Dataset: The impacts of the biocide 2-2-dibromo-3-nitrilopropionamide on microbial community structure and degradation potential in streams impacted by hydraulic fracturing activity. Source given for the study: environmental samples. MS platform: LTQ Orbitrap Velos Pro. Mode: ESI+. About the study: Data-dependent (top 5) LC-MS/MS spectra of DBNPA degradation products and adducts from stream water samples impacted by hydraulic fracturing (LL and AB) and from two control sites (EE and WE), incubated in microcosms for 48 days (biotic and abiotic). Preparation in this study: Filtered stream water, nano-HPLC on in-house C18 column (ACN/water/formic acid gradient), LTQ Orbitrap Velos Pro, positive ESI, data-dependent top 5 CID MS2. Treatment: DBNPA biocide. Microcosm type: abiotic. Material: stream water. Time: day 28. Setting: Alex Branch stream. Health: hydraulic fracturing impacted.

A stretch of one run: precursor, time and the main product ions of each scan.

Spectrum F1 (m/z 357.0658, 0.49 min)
peak_mz: [266.9992,267.9987,268.9956,270.9747,285.0098,286.0094,287.0061,293.8813,295.8971,311.8919,322.0348,329.9026,339.0613,340.0455,341.0349]
intensity: [0.24,0.14,1.00,0.05,0.13,0.06,0.45,0.12,0.03,0.43,0.11,0.25,0.02,0.02,0.08]

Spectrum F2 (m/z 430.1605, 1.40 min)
peak_mz: [208.9530,210.9497,233.0842,238.9574,305.6757,318.9223,319.9254,320.9193,322.9319,323.8121,340.3303,341.0179,342.0178,359.0277,360.0290,368.0762,385.1032,388.7185,412.0513,413.0764,413.1063]
intensity: [0.19,0.06,0.02,0.02,0.03,0.53,0.09,0.78,0.03,0.02,0.02,0.35,1.00,0.06,0.24,0.08,0.99,0.02,0.02,0.26,0.02]

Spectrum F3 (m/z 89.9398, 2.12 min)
peak_mz: [53.0044,68.9934,73.0121,76.9516,77.0446,77.9987,78.9989,79.9371,82.9965,83.9966,87.0040]
intensity: [0.05,0.22,0.05,0.06,0.05,1.00,0.10,0.06,0.60,0.11,0.32]

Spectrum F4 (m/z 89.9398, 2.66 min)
peak_mz: [54.9405,68.9933,77.9987,82.9965,87.0040]
intensity: [0.03,0.16,1.00,0.83,0.33]

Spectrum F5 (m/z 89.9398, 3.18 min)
peak_mz: [64.9881,65.0195,68.9934,77.9987,79.9806,82.9965,83.9968,87.0040]
intensity: [0.04,0.04,0.19,1.00,0.05,0.79,0.07,0.22]

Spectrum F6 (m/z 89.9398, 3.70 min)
peak_mz: [53.9182,55.9743,66.0447,68.9933,75.1044,77.9986,79.0500,82.9965,87.0040]
intensity: [0.04,0.04,0.04,0.18,0.04,1.00,0.05,0.96,0.33]

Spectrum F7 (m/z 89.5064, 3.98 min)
peak_mz: [65.9328,68.9934,74.0194,77.0757,77.9987,82.9965,83.8648,87.0040]
intensity: [0.04,0.21,0.04,0.03,1.00,0.73,0.04,0.35]

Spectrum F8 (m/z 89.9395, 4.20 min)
peak_mz: [61.9871,68.9934,72.0443,77.9987,82.9965,87.0040]
intensity: [0.07,0.27,0.10,1.00,0.90,0.36]

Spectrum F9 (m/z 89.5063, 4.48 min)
peak_mz: [68.9934,72.0441,72.0807,75.9229,77.9986,81.8751,82.9964,87.0040]
intensity: [0.12,0.05,1.00,0.03,0.59,0.04,0.27,0.24]

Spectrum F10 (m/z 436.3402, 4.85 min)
peak_mz: [186.1333,187.0245,224.8175,232.8578,270.9487,312.3840,322.9163,324.9131,338.2537,342.0834,342.3471,350.2563,354.7629,380.7000,389.8498,391.1987,391.2846,392.8399,408.3592,412.2138,416.2849,434.1770]
intensity: [0.04,0.06,0.04,0.04,0.04,0.04,0.14,0.16,0.05,0.05,0.05,0.05,0.04,0.05,0.08,0.07,1.00,0.06,0.05,0.04,0.05,0.05]

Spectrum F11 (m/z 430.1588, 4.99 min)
peak_mz: [134.1544,208.9532,210.9502,243.2458,264.0502,318.9224,319.9247,320.9194,341.0184,342.0176,360.0289,366.3247,368.0771,384.7665,385.1031,402.7755,413.0767]
intensity: [0.02,0.05,0.03,0.02,0.02,0.11,0.03,0.23,0.05,0.13,0.04,0.03,0.07,0.16,1.00,0.04,0.14]

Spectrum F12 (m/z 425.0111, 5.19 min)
peak_mz: [124.9505,141.8331,160.9746,171.0492,171.1688,173.0471,174.1709,219.9508,226.2841,298.0316,300.0292,320.3022,326.9280,332.8142,344.9384,372.1119,372.8930,406.8358,406.8956]
intensity: [0.03,0.03,0.02,0.42,0.03,0.91,0.03,0.02,0.02,0.11,0.05,0.03,0.15,0.03,0.18,0.03,0.03,1.00,0.12]

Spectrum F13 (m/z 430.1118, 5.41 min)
peak_mz: [133.8557,142.8802,201.8998,204.9064,253.7512,272.7534,318.9223,320.9194,331.7968,342.0181,347.8492,360.2807,368.0769,384.7662,385.0343,385.1033,386.8356,387.8287,415.8261,419.0630]
intensity: [0.05,0.06,0.05,0.04,0.04,0.05,0.15,0.18,0.66,0.26,0.37,0.04,0.10,0.28,0.04,1.00,0.09,0.08,0.05,0.04]

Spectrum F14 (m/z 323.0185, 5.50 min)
peak_mz: [251.0339,295.0237,304.0242,305.0276,323.0187]
intensity: [0.05,0.08,1.00,0.44,0.50]

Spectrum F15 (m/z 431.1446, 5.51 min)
peak_mz: [352.8661,370.8766,386.0876,387.0907,388.8259,406.8357,414.0799]
intensity: [0.05,0.04,0.12,1.00,0.03,0.02,0.10]

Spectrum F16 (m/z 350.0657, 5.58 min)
peak_mz: [304.0241,322.0346,350.0659]
intensity: [0.15,1.00,0.84]

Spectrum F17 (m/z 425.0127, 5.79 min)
peak_mz: [124.1474,132.0212,132.8425,149.9685,159.9516,162.9706,171.0490,172.9940,173.0471,174.2195,200.1772,208.9318,252.1067,298.0321,316.7796,322.0274,326.9276,328.7411,344.9383,347.7251,350.1156,369.9445,371.7898,398.8133,406.8355,406.8944]
intensity: [0.03,0.04,0.04,0.04,0.04,0.04,0.22,0.05,0.56,0.03,0.04,0.04,0.04,0.07,0.03,0.04,0.29,0.05,0.28,0.04,0.04,0.04,0.04,0.04,1.00,0.19]

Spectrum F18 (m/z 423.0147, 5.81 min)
peak_mz: [127.0921,169.0699,171.0491,173.0471,185.0162,215.1133,235.0343,304.0132,314.9520,318.7989,322.0287,324.8802,371.9963,403.6847,404.0615,404.8472,405.0721,405.8401]
intensity: [0.04,0.04,0.61,0.29,0.05,0.04,0.04,0.05,0.04,0.04,0.06,0.11,0.04,0.05,0.06,1.00,0.05,0.13]

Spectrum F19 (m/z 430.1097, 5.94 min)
peak_mz: [318.9228,319.9217,320.9197,342.0179,350.8748,368.0767,385.1033,386.8358,404.8475,411.0614,412.0474,412.0612,413.0767]
intensity: [0.05,0.02,0.06,0.12,0.03,0.09,1.00,0.05,0.04,0.03,0.03,0.03,0.19]

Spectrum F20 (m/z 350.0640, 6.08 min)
peak_mz: [304.0242,322.0347,350.0659]
intensity: [0.14,1.00,0.78]

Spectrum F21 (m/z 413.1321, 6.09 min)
peak_mz: [368.0764,369.0797,396.0682,396.1267]
intensity: [0.12,1.00,0.03,0.14]

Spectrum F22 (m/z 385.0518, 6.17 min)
peak_mz: [350.0656,366.0614,367.0647,367.0929,368.0767]
intensity: [0.11,0.04,0.07,0.12,1.00]

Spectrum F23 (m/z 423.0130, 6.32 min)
peak_mz: [171.0491,173.0472,324.8799,404.8469,405.8391]
intensity: [0.23,0.13,0.13,1.00,0.10]

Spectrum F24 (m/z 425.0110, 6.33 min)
peak_mz: [144.0376,171.0492,173.0471,298.0314,326.9273,344.9380,403.3877,406.8354,406.8946]
intensity: [0.02,0.12,0.26,0.04,0.23,0.24,0.02,1.00,0.13]

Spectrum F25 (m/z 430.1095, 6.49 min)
peak_mz: [137.0565,157.8208,208.9535,210.9505,243.0975,318.9222,319.9256,320.9189,322.0327,334.7358,342.0181,350.8739,352.1574,367.1208,367.1331,368.0776,368.8859,385.1034,386.8362,404.8465,413.0771]
intensity: [0.06,0.06,0.15,0.11,0.06,0.56,0.18,1.00,0.06,0.08,0.36,0.12,0.08,0.06,0.06,0.08,0.12,0.96,0.44,0.26,0.52]

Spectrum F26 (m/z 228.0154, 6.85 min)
peak_mz: [58.0646,88.0756,142.0298,158.0248,160.0404,182.0923,183.0564,184.0646,185.0364,185.0720,197.0722,199.0879,201.0669,203.0823,209.0532,209.0721,210.0500,210.0607,210.0872,210.1235,210.1442,210.1604,211.0752,213.0909,215.0826,224.0837,226.0979]
intensity: [0.04,0.05,0.36,0.12,0.06,0.02,0.79,0.04,0.03,0.25,0.12,0.03,0.19,0.05,0.04,0.19,0.02,0.03,0.05,0.05,0.02,0.02,1.00,0.17,0.04,0.03,0.03]

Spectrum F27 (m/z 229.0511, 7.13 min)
peak_mz: [120.0237,138.0342,184.9791,185.0266,186.0108,202.9896,210.9338,210.9458,211.0413,219.9225,219.9479,229.0521]
intensity: [1.00,0.04,0.12,0.03,0.03,0.03,0.03,0.07,0.23,0.03,0.02,0.15]

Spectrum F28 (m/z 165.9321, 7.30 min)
peak_mz: [97.9423,120.0237,121.9423,122.9441,138.0663,148.0506,148.9057,149.0346]
intensity: [0.04,0.13,0.05,0.41,0.03,0.47,1.00,0.05]

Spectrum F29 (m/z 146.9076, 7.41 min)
peak_mz: [59.9070,67.9493,68.9558,103.9551,104.0086,105.9346,105.9537,107.0199,113.9780,116.9630,118.9427,119.0856,119.9505,120.0237,128.0717,129.0040,129.0697,129.1025,129.9880,131.1010,138.0341]
intensity: [0.03,0.03,0.04,0.05,0.25,0.05,0.07,0.19,0.03,0.05,0.08,0.05,0.05,1.00,0.04,0.46,0.06,0.05,0.11,0.04,0.05]

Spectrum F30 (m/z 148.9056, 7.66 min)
peak_mz: [80.0095,94.9173,95.0853,104.9879,105.0449,106.0290,113.1165,115.8486,119.9512,120.0236,120.9462,121.0036,121.0279,121.0396,121.1016,122.9989,124.8425,125.1457,130.9669,131.0034,131.0240,131.0494,131.0850,132.8865,132.9944,136.9539,143.8131,146.9521]
intensity: [0.05,0.04,0.04,0.06,0.06,0.14,0.04,0.05,0.09,1.00,0.04,0.04,0.06,0.39,0.09,0.06,0.04,0.04,0.06,0.07,0.13,0.12,0.04,0.04,0.10,0.04,0.04,0.04]

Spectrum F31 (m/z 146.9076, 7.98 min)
peak_mz: [55.9341,67.9031,77.8828,78.9549,80.9708,91.0496,99.9481,104.0086,105.9348,107.0191,113.8705,118.9425,119.9506,120.0236,121.0024,128.9504,129.0039,129.0129,129.0706,129.9876,130.9985,134.9807,138.0341,139.0204,141.9203]
intensity: [0.06,0.05,0.06,0.05,0.07,0.07,0.08,0.26,0.13,0.07,0.06,0.17,0.11,1.00,0.05,0.07,0.74,0.10,0.12,0.08,0.08,0.05,0.09,0.06,0.05]

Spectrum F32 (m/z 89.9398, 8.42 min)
peak_mz: [63.9750,67.9309,68.9934,77.9987,81.8698,82.9965,87.0040]
intensity: [0.06,0.06,0.10,1.00,0.06,0.96,0.50]

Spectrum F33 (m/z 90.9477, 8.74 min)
peak_mz: [51.0072,56.0317,60.9018,72.9371,77.9987,78.9988,80.0726,82.9965]
intensity: [0.43,0.38,0.40,0.80,0.76,1.00,0.46,0.56]

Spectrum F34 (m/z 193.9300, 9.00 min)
peak_mz: [150.0663,151.0502,151.0695,165.0772,166.0612,167.0644,175.9195,176.0455,177.0488,193.9299]
intensity: [0.22,0.03,0.03,0.09,0.53,0.08,0.06,1.00,0.15,0.05]

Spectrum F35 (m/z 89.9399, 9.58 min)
peak_mz: [52.9336,68.9934,77.9987,78.9990,82.9965,85.9988,87.0039,88.0043]
intensity: [0.06,0.11,0.93,0.12,1.00,0.07,0.41,0.09]

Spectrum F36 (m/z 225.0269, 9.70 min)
peak_mz: [98.0964,98.9841,105.0334,105.9345,120.0236,127.0504,147.0441,166.9539,167.9169,181.9190,183.9224,184.9642,194.9379,194.9599,196.1329,197.0963,198.9805,206.9165,206.9281,206.9748,207.0817,207.1382,207.8989,207.9690,208.1332,209.0295,215.8865,222.0290]
intensity: [0.13,0.09,1.00,0.04,0.34,0.06,0.89,0.04,0.06,0.15,0.08,0.16,0.39,0.20,0.03,0.04,0.04,0.40,0.11,0.20,0.05,0.03,0.05,0.03,0.08,0.08,0.04,0.03]

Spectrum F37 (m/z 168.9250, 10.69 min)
peak_mz: [59.9137,67.0858,80.0165,86.8699,100.8517,109.9296,120.0237,123.0803,123.9480,124.0507,125.9736,127.0392,136.0632,139.9428,141.0660,142.0085,147.0332,150.9147,150.9591,151.0508,151.0755,151.0867,151.1119,165.8573,168.9251]
intensity: [0.04,0.04,0.04,0.05,0.04,0.05,0.27,0.07,0.23,0.08,0.45,0.15,0.46,0.05,0.08,0.16,0.05,0.16,0.06,0.06,0.15,0.09,0.13,0.04,1.00]

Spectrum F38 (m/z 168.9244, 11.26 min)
peak_mz: [53.9569,55.0826,58.9526,69.8927,81.1150,81.9989,86.0601,107.9873,116.1312,118.0745,120.0237,123.0804,123.9481,125.0601,125.9736,127.0388,136.0631,139.9530,140.0707,141.0658,142.0083,150.9142,151.0393,151.0753,151.8955,152.0582,160.9665,168.9250]
intensity: [0.03,0.03,0.03,0.03,0.03,0.03,0.04,0.03,0.03,0.03,0.09,0.06,0.09,0.05,1.00,0.11,0.31,0.10,0.03,0.06,0.06,0.09,0.04,0.08,0.04,0.06,0.03,0.64]

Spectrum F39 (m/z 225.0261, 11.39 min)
peak_mz: [98.9841,105.0335,120.0237,127.0502,147.0442,166.9460,166.9539,167.8566,167.9115,167.9171,168.1263,180.9938,181.9992,182.9854,183.9225,184.9645,194.9380,194.9602,197.0964,198.9796,201.9328,206.9286,206.9753,206.9854,207.9529,208.9656,209.0299,209.0617]
intensity: [0.11,0.93,0.23,0.05,1.00,0.04,0.13,0.03,0.06,0.08,0.03,0.04,0.05,0.04,0.09,0.32,0.29,0.37,0.04,0.05,0.04,0.13,0.06,0.25,0.04,0.03,0.08,0.03]

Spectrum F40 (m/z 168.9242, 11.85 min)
peak_mz: [54.0099,59.9274,80.9008,88.0971,92.0100,93.0067,98.9472,105.9350,105.9389,106.1191,109.0647,120.0237,123.0807,123.9443,123.9481,125.9736,126.9770,127.0389,136.0631,139.9528,141.0660,149.9068,150.9144,151.0387,151.0753,151.1128,151.8963,168.9250]
intensity: [0.02,0.02,0.02,0.03,0.02,0.02,0.02,0.06,0.02,0.02,0.05,0.18,0.05,0.03,0.03,1.00,0.04,0.07,0.14,0.07,0.03,0.03,0.10,0.04,0.04,0.03,0.03,0.58]

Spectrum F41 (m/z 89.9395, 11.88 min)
peak_mz: [55.9279,68.9933,77.9987,78.9989,82.9965,85.9085,87.0041]
intensity: [0.04,0.23,1.00,0.15,0.73,0.04,0.17]

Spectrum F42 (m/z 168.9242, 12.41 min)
peak_mz: [71.0315,75.9001,99.8664,103.9703,105.9348,118.9405,119.9506,120.0237,120.8628,124.0418,125.9737,126.9770,127.0390,136.0632,139.9529,141.0656,150.9144,151.0752,152.0578,168.9251]
intensity: [0.02,0.03,0.02,0.02,0.03,0.02,0.02,0.16,0.02,0.02,1.00,0.05,0.08,0.18,0.07,0.03,0.09,0.06,0.03,0.70]

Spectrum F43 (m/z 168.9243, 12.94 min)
peak_mz: [69.9379,88.8970,105.9349,120.0235,123.0808,123.9479,125.9736,127.0389,133.0163,136.0631,139.9527,150.9142,151.0756,151.8959,168.9250]
intensity: [0.02,0.02,0.04,0.11,0.03,0.04,1.00,0.06,0.02,0.19,0.08,0.09,0.05,0.04,0.69]

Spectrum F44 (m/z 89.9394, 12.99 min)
peak_mz: [50.0791,61.9504,68.9935,72.0446,77.9987,78.9988,82.9965,87.0041]
intensity: [0.04,0.05,0.19,0.06,1.00,0.06,0.90,0.46]

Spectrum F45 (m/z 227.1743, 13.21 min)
peak_mz: [100.1119,101.1155,105.9350,120.0236,123.9458,169.9303,183.9137,209.8735,209.9247,210.1683]
intensity: [0.03,0.03,0.03,0.11,0.03,0.05,0.02,0.03,0.05,1.00]

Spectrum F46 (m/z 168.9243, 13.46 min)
peak_mz: [51.0038,54.8912,60.9889,86.0600,100.0849,105.9346,117.1261,120.0237,123.9479,125.9737,127.0391,136.0632,139.9530,147.0935,150.9146,151.0145,151.0754,151.8954,158.8118,168.9250]
intensity: [0.02,0.02,0.02,0.05,0.02,0.05,0.02,0.12,0.04,1.00,0.08,0.19,0.08,0.02,0.11,0.02,0.06,0.04,0.02,0.56]

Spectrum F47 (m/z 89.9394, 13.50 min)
peak_mz: [55.9075,56.9458,57.9424,58.9581,60.9069,62.9254,68.9935,72.9136,76.0119,77.9987,79.0838,82.9965,87.0040,87.1025]
intensity: [0.07,0.07,0.06,0.06,0.06,0.05,0.12,0.06,0.06,1.00,0.07,0.84,0.40,0.06]

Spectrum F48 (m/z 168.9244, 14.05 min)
peak_mz: [61.9619,86.0601,105.9348,110.9897,120.0237,123.0802,123.9487,124.9510,125.9736,126.9768,127.0388,136.0631,139.9530,148.0412,150.9144,151.0751,151.8959,152.0943,155.0763,157.0461,168.9250]
intensity: [0.02,0.04,0.04,0.02,0.14,0.03,0.03,0.02,1.00,0.05,0.08,0.15,0.06,0.03,0.10,0.06,0.03,0.05,0.02,0.04,0.71]

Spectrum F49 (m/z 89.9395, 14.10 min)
peak_mz: [54.0583,64.0874,66.8799,68.9934,76.9121,77.9987,78.9989,82.9965,86.0338,86.1004,87.0040]
intensity: [0.05,0.05,0.04,0.23,0.06,0.94,0.08,1.00,0.06,0.06,0.28]

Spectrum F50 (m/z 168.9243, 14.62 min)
peak_mz: [86.0601,96.1273,105.9348,120.0236,123.0801,123.9482,125.9737,126.9771,127.0391,136.0631,138.1168,139.9528,141.1387,149.9061,150.9149,151.0144,152.0723,168.9250]
intensity: [0.03,0.02,0.03,0.10,0.03,0.03,1.00,0.04,0.07,0.07,0.02,0.08,0.03,0.02,0.06,0.02,0.02,0.58]

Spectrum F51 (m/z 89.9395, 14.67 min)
peak_mz: [55.9309,58.9900,64.9413,68.9936,72.0445,77.9987,78.9990,79.9127,82.9965,84.0274,87.0041,87.0305]
intensity: [0.05,0.05,0.06,0.19,0.09,1.00,0.11,0.05,0.79,0.05,0.36,0.05]
